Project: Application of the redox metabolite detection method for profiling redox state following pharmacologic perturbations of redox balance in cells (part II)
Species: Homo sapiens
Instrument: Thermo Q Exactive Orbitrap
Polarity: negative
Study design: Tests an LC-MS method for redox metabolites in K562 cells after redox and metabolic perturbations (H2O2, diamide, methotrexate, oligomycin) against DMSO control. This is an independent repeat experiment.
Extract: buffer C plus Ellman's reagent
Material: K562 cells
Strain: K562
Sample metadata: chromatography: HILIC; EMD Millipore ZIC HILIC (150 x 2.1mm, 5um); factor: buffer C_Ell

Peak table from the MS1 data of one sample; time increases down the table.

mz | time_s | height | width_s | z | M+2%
257.981 | 581 | 7.7e4 | 6 | - | -
392.085 | 581 | 7.6e4 | 6 | - | -
300.120 | 581 | 7.5e4 | 6 | - | -
349.122 | 581 | 7.2e4 | 6 | - | -
262.025 | 581 | 7.2e4 | 4 | - | -
470.168 | 581 | 7.0e4 | 4 | - | -
460.901 | 581 | 6.6e4 | 6 | - | -
265.020 | 581 | 6.5e4 | 6 | - | -
257.091 | 582 | 3.5e5 | 8 | 1 | -
306.051 | 582 | 1.3e5 | 9 | - | -
95.962 | 583 | 9.3e5 | 13 | - | -
365.125 | 583 | 7.3e5 | 9 | 1 | -
218.036 | 583 | 5.8e5 | 11 | - | -
688.214 | 583 | 5.3e5 | 10 | 1 | 5
167.035 | 583 | 5.3e5 | 13 | - | -
307.074 | 583 | 5.1e5 | 9 | 1 | -
397.115 | 583 | 5.0e5 | 6 | 1 | -
123.993 | 583 | 4.7e5 | 11 | - | -
337.094 | 583 | 4.1e5 | 10 | 1 | -
131.035 | 583 | 3.5e5 | 24 | - | -
200.069 | 583 | 3.5e5 | 13 | - | -
514.138 | 583 | 3.0e5 | 12 | 1 | -
900.260 | 583 | 3.0e5 | 9 | - | -
98.974 | 583 | 2.8e5 | 11 | - | -
101.061 | 583 | 2.5e5 | 313 | - | -
344.061 | 583 | 2.2e5 | 14 | 1 | -
724.226 | 583 | 2.2e5 | 9 | - | -
322.078 | 583 | 1.9e5 | 9 | - | -
242.080 | 583 | 1.6e5 | 7 | - | -
374.086 | 583 | 1.3e5 | 6 | - | -
116.072 | 583 | 1.2e5 | 80 | - | -
339.201 | 583 | 1.1e5 | 9 | - | -
294.052 | 583 | 1.0e5 | 6 | - | -
353.009 | 583 | 8.1e4 | 6 | - | -
249.150 | 583 | 7.8e4 | 6 | - | -
484.148 | 583 | 7.7e4 | 9 | - | -
312.086 | 583 | 7.5e4 | 6 | - | -
520.161 | 583 | 7.3e4 | 6 | - | -
489.117 | 583 | 7.1e4 | 6 | - | -
548.191 | 584 | 9.3e5 | 9 | 1 | 2
351.094 | 584 | 3.6e5 | 11 | 1 | -
226.049 | 584 | 3.5e5 | 14 | 1 | -
174.033 | 585 | 8.7e5 | 11 | - | -
168.028 | 585 | 7.9e5 | 13 | - | -
695.248 | 585 | 7.4e5 | 8 | 1 | 4
147.043 | 585 | 5.6e5 | 11 | - | -
152.060 | 585 | 5.6e5 | 11 | - | -
351.076 | 585 | 5.5e5 | 12 | - | -
315.081 | 585 | 4.7e5 | 10 | 1 | -
505.145 | 585 | 4.6e5 | 10 | 1 | -
871.281 | 585 | 3.0e5 | 9 | - | -
220.179 | 585 | 2.9e5 | 194 | - | -
114.056 | 585 | 2.6e5 | 67 | - | -
659.234 | 585 | 2.5e5 | 7 | 1 | -
228.064 | 585 | 2.3e5 | 10 | - | -
445.092 | 585 | 1.9e5 | 9 | 1 | -
229.959 | 585 | 1.8e5 | 18 | - | -
110.025 | 585 | 1.4e5 | 9 | - | -
449.108 | 585 | 1.1e5 | 6 | - | -
401.102 | 585 | 1.1e5 | 6 | - | -
226.018 | 585 | 1.0e5 | 6 | - | -
243.075 | 585 | 9.6e4 | 6 | - | -
250.093 | 585 | 9.4e4 | 6 | - | -
282.252 | 585 | 9.1e4 | 6 | - | -
366.068 | 585 | 8.7e4 | 6 | - | -
398.133 | 585 | 7.1e4 | 4 | - | -
533.139 | 586 | 2.3e5 | 10 | 1 | -
256.236 | 586 | 8.4e4 | 13 | - | -
156.030 | 587 | 9.4e5 | 13 | - | -
146.051 | 587 | 6.0e5 | 9 | - | -
112.040 | 587 | 4.8e5 | 13 | - | -
131.054 | 587 | 3.1e5 | 13 | - | -
357.108 | 587 | 2.1e5 | 6 | - | -
512.178 | 587 | 1.2e5 | 6 | - | -
357.155 | 587 | 1.2e5 | 11 | - | -
275.013 | 587 | 9.8e4 | 6 | - | -
245.056 | 587 | 9.8e4 | 6 | - | -
221.119 | 587 | 8.7e4 | 9 | - | -
225.099 | 587 | 5.7e4 | 4 | - | -
131.083 | 589 | 9.7e5 | 11 | - | -
174.089 | 589 | 8.8e5 | 11 | - | -
481.040 | 589 | 4.4e5 | 15 | 2 | -
185.969 | 589 | 2.8e5 | 19 | - | -
352.078 | 589 | 1.1e5 | 15 | - | -
223.028 | 589 | 1.1e5 | 17 | - | -
343.076 | 589 | 7.7e4 | 9 | - | -
300.049 | 590 | 1.3e5 | 14 | 1 | -
381.543 | 591 | 3.8e5 | 6 | - | -
293.176 | 591 | 2.5e5 | 57 | - | -
301.066 | 591 | 1.5e5 | 7 | - | -
443.105 | 591 | 1.1e5 | 13 | - | -
142.999 | 591 | 1.0e5 | 15 | - | -
674.199 | 591 | 9.3e4 | 6 | - | -
249.150 | 591 | 8.2e4 | 6 | - | -
253.217 | 591 | 8.0e4 | 6 | - | -
334.126 | 592 | 9.5e4 | 6 | - | -
315.097 | 593 | 4.2e5 | 12 | 1 | -
869.193 | 593 | 2.3e5 | 11 | 1 | -
491.129 | 593 | 2.2e5 | 7 | - | -
330.045 | 593 | 2.2e5 | 12 | - | -
129.056 | 593 | 1.6e5 | 54 | - | -
343.092 | 593 | 1.5e5 | 10 | - | -
235.122 | 593 | 1.4e5 | 9 | - | -
337.079 | 593 | 1.2e5 | 10 | - | -
487.127 | 593 | 8.8e4 | 9 | - | -
226.018 | 593 | 8.6e4 | 6 | - | -
254.078 | 593 | 7.9e4 | 12 | - | -
392.052 | 593 | 6.8e4 | 13 | - | -
530.103 | 593 | 6.0e4 | 11 | - | -
267.072 | 595 | 5.6e5 | 13 | - | -
375.038 | 596 | 4.9e5 | 14 | 1 | -
197.057 | 596 | 4.2e5 | 13 | - | -
160.062 | 596 | 4.1e5 | 13 | - | -
503.094 | 596 | 3.1e5 | 14 | - | -
308.062 | 596 | 3.0e5 | 13 | - | -
226.084 | 596 | 2.6e5 | 14 | - | -
393.049 | 596 | 1.9e5 | 15 | - | -
304.079 | 596 | 1.8e5 | 12 | - | -
503.105 | 596 | 1.6e5 | 11 | - | -
277.057 | 596 | 1.6e5 | 20 | - | -
179.046 | 596 | 1.4e5 | 13 | - | -
105.997 | 596 | 1.3e5 | 13 | - | -
708.106 | 596 | 1.2e5 | 13 | - | -
284.054 | 596 | 1.2e5 | 10 | - | -
365.037 | 596 | 1.0e5 | 13 | - | -
98.025 | 596 | 9.8e4 | 17 | - | -
270.073 | 596 | 9.7e4 | 6 | - | -
236.037 | 596 | 9.5e4 | 6 | - | -
169.062 | 596 | 8.5e4 | 9 | - | -
158.127 | 596 | 8.4e4 | 58 | - | -
304.084 | 596 | 7.8e4 | 11 | - | -
342.558 | 596 | 7.7e4 | 15 | - | -
316.991 | 596 | 6.2e4 | 9 | - | -
287.050 | 597 | 4.9e5 | 9 | 1 | -
260.071 | 597 | 2.5e5 | 13 | 1 | -
364.992 | 597 | 6.1e4 | 9 | - | -
272.054 | 598 | 9.4e5 | 11 | 1 | -
75.009 | 598 | 7.6e5 | 13 | - | -
525.038 | 598 | 6.7e5 | 13 | 1 | 9
130.087 | 598 | 4.3e5 | 97 | - | -
137.041 | 598 | 3.6e5 | 11 | - | -
412.065 | 598 | 2.8e5 | 10 | 1 | -
106.996 | 598 | 2.8e5 | 39 | - | -
132.036 | 598 | 2.7e5 | 11 | - | -
354.073 | 598 | 2.6e5 | 8 | - | -
459.066 | 598 | 1.7e5 | 12 | - | -
108.004 | 598 | 1.6e5 | 28 | - | -
133.027 | 598 | 1.6e5 | 11 | - | -
303.012 | 598 | 1.5e5 | 10 | - | -
203.050 | 598 | 1.4e5 | 11 | - | -
115.040 | 598 | 1.2e5 | 182 | - | -
205.528 | 598 | 1.2e5 | 9 | - | -
125.766 | 598 | 1.2e5 | 13 | - | -
151.994 | 598 | 1.2e5 | 32 | - | -
320.988 | 598 | 1.1e5 | 9 | - | -
187.988 | 598 | 1.1e5 | 11 | - | -
241.218 | 598 | 9.6e4 | 22 | - | -
154.994 | 598 | 9.5e4 | 11 | - | -
287.037 | 598 | 9.0e4 | 6 | - | -
218.067 | 598 | 9.0e4 | 9 | - | -
353.054 | 598 | 8.7e4 | 16 | - | -
143.072 | 598 | 8.1e4 | 47 | - | -
268.076 | 598 | 6.9e4 | 9 | - | -
406.010 | 598 | 6.7e4 | 6 | - | -
245.039 | 598 | 6.5e4 | 11 | - | -
99.045 | 598 | 6.2e4 | 9 | - | -
628.073 | 598 | 5.8e4 | 11 | - | -
675.073 | 599 | 6.6e5 | 9 | 1 | 10
286.051 | 599 | 1.5e5 | 13 | - | -
374.042 | 599 | 1.1e5 | 17 | - | -
363.034 | 600 | 4.8e5 | 13 | 1 | -
343.021 | 600 | 3.8e5 | 9 | - | -
123.999 | 600 | 3.7e5 | 19 | - | -
251.526 | 600 | 2.7e5 | 11 | - | -
326.027 | 600 | 1.5e5 | 9 | - | -
199.991 | 600 | 1.1e5 | 15 | - | -
198.986 | 600 | 1.1e5 | 15 | - | -
252.022 | 600 | 1.0e5 | 11 | - | -
392.036 | 600 | 8.7e4 | 11 | - | -
697.055 | 600 | 8.7e4 | 9 | 1 | -
447.037 | 600 | 8.6e4 | 11 | - | -
502.994 | 600 | 8.1e4 | 11 | - | -
248.984 | 600 | 7.8e4 | 7 | - | -
335.062 | 600 | 7.7e4 | 6 | - | -
319.031 | 600 | 6.7e4 | 11 | - | -
239.140 | 600 | 6.6e4 | 15 | - | -
435.079 | 602 | 6.5e5 | 14 | 1 | -
346.056 | 602 | 4.1e5 | 17 | - | -
112.988 | 602 | 3.4e5 | 11 | - | -
80.965 | 602 | 2.6e5 | 11 | - | -
229.012 | 602 | 1.8e5 | 12 | - | -
306.985 | 602 | 1.5e5 | 5 | - | -
930.088 | 602 | 1.4e5 | 9 | - | -
251.052 | 602 | 1.1e5 | 9 | - | -
118.051 | 602 | 9.5e4 | 54 | - | -
320.063 | 602 | 8.1e4 | 11 | - | -
323.063 | 602 | 8.1e4 | 7 | - | -
236.078 | 602 | 6.3e4 | 5 | - | -
303.045 | 602 | 5.8e4 | 13 | - | -
257.982 | 602 | 5.8e4 | 15 | - | -
90.028 | 602 | 5.6e4 | 22 | - | -
390.999 | 602 | 5.6e4 | 11 | - | -
473.081 | 603 | 8.3e4 | 13 | - | -
290.968 | 603 | 5.8e4 | 18 | - | -
487.101 | 604 | 4.2e5 | 10 | 1 | -
446.034 | 604 | 3.3e5 | 13 | - | -
166.054 | 604 | 3.0e5 | 34 | - | -
237.125 | 604 | 2.4e5 | 79 | - | -
382.043 | 604 | 2.2e5 | 9 | - | -
466.003 | 604 | 1.6e5 | 14 | 1 | 18
168.013 | 604 | 9.2e4 | 48 | - | -
381.045 | 604 | 8.5e4 | 15 | - | -
365.049 | 604 | 8.3e4 | 9 | - | -
448.006 | 604 | 6.2e4 | 23 | - | -
136.040 | 604 | 5.8e4 | 30 | - | -
337.056 | 605 | 4.3e5 | 12 | 1 | -
447.992 | 605 | 1.7e5 | 17 | - | -
569.128 | 605 | 6.8e4 | 8 | - | -
308.099 | 605 | 6.1e4 | 9 | - | -
714.095 | 606 | 6.6e5 | 11 | 1 | -
393.095 | 606 | 4.6e5 | 11 | 1 | -
604.132 | 606 | 3.3e5 | 10 | 1 | -
386.061 | 606 | 2.8e5 | 7 | 1 | -
429.059 | 606 | 2.7e5 | 10 | 1 | -
637.061 | 606 | 1.8e5 | 10 | 1 | -
449.071 | 606 | 1.7e5 | 10 | - | -
275.041 | 606 | 1.2e5 | 12 | - | -
239.060 | 606 | 1.1e5 | 83 | - | -
341.110 | 606 | 8.4e4 | 22 | - | -
170.997 | 606 | 8.2e4 | 15 | - | -
415.077 | 606 | 7.8e4 | 10 | - | -
159.030 | 606 | 7.4e4 | 17 | - | -
98.967 | 606 | 6.8e4 | 39 | - | -
576.161 | 606 | 6.8e4 | 8 | - | -
502.024 | 606 | 6.1e4 | 19 | - | -
542.108 | 606 | 5.9e4 | 8 | - | -
347.060 | 606 | 5.8e4 | 9 | - | -
250.973 | 606 | 5.8e4 | 4 | - | -
548.092 | 606 | 5.7e4 | 5 | - | -
259.023 | 607 | 3.2e5 | 12 | - | -
274.105 | 607 | 2.3e5 | 11 | 1 | -
274.057 | 607 | 6.6e4 | 22 | - | -
120.981 | 608 | 6.1e5 | 11 | - | -
130.062 | 608 | 3.4e5 | 13 | - | -
298.070 | 608 | 3.1e5 | 11 | 1 | -
211.026 | 608 | 2.2e5 | 11 | - | -
231.998 | 608 | 1.8e5 | 10 | - | -
815.172 | 608 | 1.6e5 | 9 | - | -
166.015 | 608 | 1.4e5 | 15 | - | -
176.936 | 608 | 1.4e5 | 9 | - | -
122.025 | 608 | 1.4e5 | 17 | - | -
102.970 | 608 | 1.0e5 | 11 | - | -
484.075 | 608 | 9.0e4 | 11 | - | -
157.087 | 608 | 8.8e4 | 43 | - | -
402.057 | 608 | 8.4e4 | 12 | - | -
501.031 | 608 | 7.4e4 | 6 | - | -
111.020 | 608 | 7.4e4 | 22 | - | -
112.040 | 608 | 7.3e4 | 17 | - | -
261.038 | 608 | 7.2e4 | 9 | - | -
103.999 | 608 | 7.2e4 | 11 | - | -
313.129 | 608 | 7.1e4 | 13 | - | -
169.099 | 608 | 6.4e4 | 15 | - | -
311.977 | 608 | 5.7e4 | 9 | - | -
232.011 | 610 | 7.9e5 | 11 | 1 | -
632.103 | 610 | 6.8e5 | 7 | 1 | 6
289.995 | 610 | 3.7e5 | 7 | - | -
443.048 | 610 | 2.4e5 | 10 | - | -
654.086 | 610 | 1.4e5 | 9 | 1 | -
247.976 | 610 | 9.7e4 | 9 | - | -
112.052 | 611 | 9.5e5 | 24 | - | -
323.029 | 611 | 6.0e5 | 12 | 1 | -
313.045 | 611 | 3.0e5 | 11 | 1 | -
817.114 | 611 | 1.7e5 | 11 | - | -
755.081 | 611 | 1.6e5 | 13 | - | -
95.980 | 611 | 1.1e5 | 50 | - | -
164.057 | 611 | 1.1e5 | 22 | - | -
232.946 | 611 | 1.1e5 | 15 | - | -
243.099 | 611 | 1.0e5 | 11 | - | -
335.018 | 611 | 9.8e4 | 17 | - | -
203.068 | 611 | 8.3e4 | 9 | - | -
88.988 | 611 | 8.2e4 | 48 | - | -
465.066 | 611 | 8.1e4 | 13 | - | -
403.055 | 611 | 7.4e4 | 7 | - | -
171.066 | 611 | 7.2e4 | 43 | - | -
288.006 | 611 | 7.2e4 | 11 | - | -
288.918 | 611 | 6.3e4 | 10 | - | -
377.034 | 612 | 9.6e4 | 10 | 2 | -
613.143 | 613 | 7.3e5 | 12 | 1 | 7
380.027 | 613 | 5.1e5 | 9 | 1 | -
839.099 | 613 | 2.0e5 | 13 | - | -
155.000 | 613 | 1.4e5 | 15 | - | -
248.957 | 613 | 1.4e5 | 9 | - | -
591.064 | 613 | 1.4e5 | 6 | - | -
186.953 | 613 | 1.2e5 | 17 | - | -
100.040 | 613 | 8.7e4 | 37 | - | -
789.145 | 613 | 8.5e4 | 19 | - | -
494.048 | 613 | 7.6e4 | 15 | - | -
322.045 | 613 | 7.1e4 | 11 | - | -
98.974 | 613 | 6.4e4 | 13 | - | -
155.108 | 613 | 6.2e4 | 30 | - | -
289.029 | 613 | 5.7e4 | 5 | - | -
563.094 | 613 | 5.7e4 | 10 | - | -
246.968 | 614 | 1.0e5 | 10 | - | -
402.009 | 614 | 9.3e4 | 9 | - | -
606.117 | 614 | 7.0e4 | 14 | - | -
377.014 | 615 | 5.0e5 | 10 | 1 | -
443.036 | 615 | 1.4e5 | 9 | - | -
202.072 | 615 | 1.3e5 | 17 | - | -
341.005 | 615 | 1.0e5 | 8 | - | -
447.942 | 615 | 9.5e4 | 7 | - | -
305.052 | 615 | 6.9e4 | 23 | - | -
493.027 | 615 | 6.8e4 | 9 | - | -
352.057 | 615 | 6.1e4 | 10 | - | -
628.060 | 616 | 3.5e5 | 13 | 1 | -
425.039 | 616 | 1.4e5 | 11 | - | -
260.023 | 617 | 3.6e5 | 12 | 1 | -
258.038 | 617 | 3.3e5 | 9 | 1 | -
112.988 | 617 | 2.5e5 | 6 | - | -
129.092 | 617 | 2.3e5 | 558 | - | -
407.028 | 617 | 1.5e5 | 9 | - | -
564.965 | 617 | 8.3e4 | 11 | - | -
121.041 | 617 | 8.2e4 | 35 | - | -
673.056 | 617 | 6.6e4 | 11 | 1 | -
398.957 | 617 | 6.0e4 | 9 | - | -
644.025 | 617 | 5.8e4 | 14 | - | -
426.057 | 619 | 7.4e4 | 10 | - | -
96.977 | 619 | 7.4e4 | 28 | - | -
190.973 | 619 | 7.0e4 | 11 | - | -
392.037 | 619 | 5.9e4 | 12 | - | -
399.011 | 620 | 9.5e4 | 11 | - | -
143.108 | 621 | 8.8e5 | 141 | - | -
100.986 | 621 | 2.7e5 | 48 | - | -
76.970 | 621 | 1.9e5 | 174 | - | -
297.883 | 621 | 1.2e5 | 32 | - | -
443.014 | 621 | 1.0e5 | 11 | - | -
383.000 | 621 | 7.6e4 | 11 | - | -
197.996 | 621 | 7.3e4 | 30 | - | -
339.010 | 621 | 6.6e4 | 9 | - | -
171.041 | 621 | 6.1e4 | 15 | - | -
85.030 | 624 | 7.8e5 | 17 | 1 | -
419.069 | 624 | 6.7e5 | 17 | 1 | -
128.997 | 624 | 4.7e5 | 154 | - | -
253.050 | 624 | 3.8e5 | 10 | 1 | -
166.054 | 624 | 3.3e5 | 35 | - | -
212.003 | 624 | 8.7e4 | 39 | - | -
164.072 | 624 | 7.9e4 | 48 | - | -
229.083 | 624 | 7.1e4 | 13 | - | -
321.000 | 624 | 6.6e4 | 14 | - | -
382.551 | 624 | 6.4e4 | 13 | - | -
72.993 | 624 | 6.1e4 | 32 | - | -
301.018 | 624 | 6.1e4 | 12 | - | -
299.039 | 624 | 5.8e4 | 11 | - | -
149.097 | 624 | 5.8e4 | 26 | - | -
439.050 | 626 | 2.7e5 | 13 | 1 | 44
405.030 | 626 | 2.6e5 | 12 | - | -
343.029 | 626 | 2.4e5 | 11 | 1 | -
112.988 | 626 | 2.2e5 | 11 | - | -
347.041 | 626 | 2.0e5 | 12 | 1 | -
74.994 | 626 | 1.0e5 | 30 | - | -
205.160 | 626 | 1.0e5 | 50 | - | -
135.045 | 626 | 9.8e4 | 39 | - | -
112.012 | 626 | 9.1e4 | 22 | - | -
122.991 | 626 | 8.1e4 | 52 | - | -
251.018 | 626 | 8.1e4 | 12 | - | -
182.964 | 626 | 7.3e4 | 22 | - | -
486.147 | 626 | 5.6e4 | 10 | - | -
421.040 | 627 | 8.5e5 | 14 | 1 | -
239.017 | 627 | 3.5e5 | 11 | - | -
425.004 | 627 | 1.9e5 | 19 | 1 | 21
295.885 | 628 | 1.8e5 | 36 | - | -
281.028 | 628 | 1.6e5 | 12 | - | -
130.999 | 628 | 1.5e5 | 24 | - | -
361.039 | 628 | 1.2e5 | 14 | 1 | -
213.002 | 628 | 1.1e5 | 13 | - | -
105.038 | 628 | 9.2e4 | 13 | - | -
263.097 | 628 | 8.8e4 | 23 | - | -
169.098 | 628 | 8.7e4 | 30 | - | -
443.021 | 628 | 8.3e4 | 7 | - | -
133.087 | 628 | 8.2e4 | 48 | - | -
233.078 | 628 | 8.1e4 | 19 | - | -
166.044 | 628 | 7.5e4 | 41 | - | -
295.071 | 628 | 7.0e4 | 13 | - | -
398.059 | 628 | 6.2e4 | 15 | - | -
192.973 | 628 | 5.9e4 | 11 | - | -
152.981 | 630 | 4.3e5 | 17 | - | -
423.040 | 630 | 2.7e5 | 12 | - | -
231.028 | 630 | 1.9e5 | 12 | - | -
511.963 | 630 | 1.2e5 | 15 | - | -
504.010 | 630 | 1.2e5 | 13 | 1 | -
198.986 | 630 | 8.8e4 | 43 | - | -
399.043 | 630 | 7.8e4 | 10 | - | -
421.025 | 630 | 7.6e4 | 10 | - | -
187.098 | 630 | 6.4e4 | 33 | - | -
380.048 | 631 | 9.6e4 | 17 | - | -
106.996 | 632 | 2.4e5 | 17 | - | -
140.012 | 632 | 2.1e5 | 15 | - | -
460.901 | 632 | 1.9e5 | 34 | 1 | -
228.997 | 632 | 1.7e5 | 9 | - | -
147.037 | 632 | 7.9e4 | 11 | - | -
260.089 | 632 | 7.7e4 | 25 | - | -
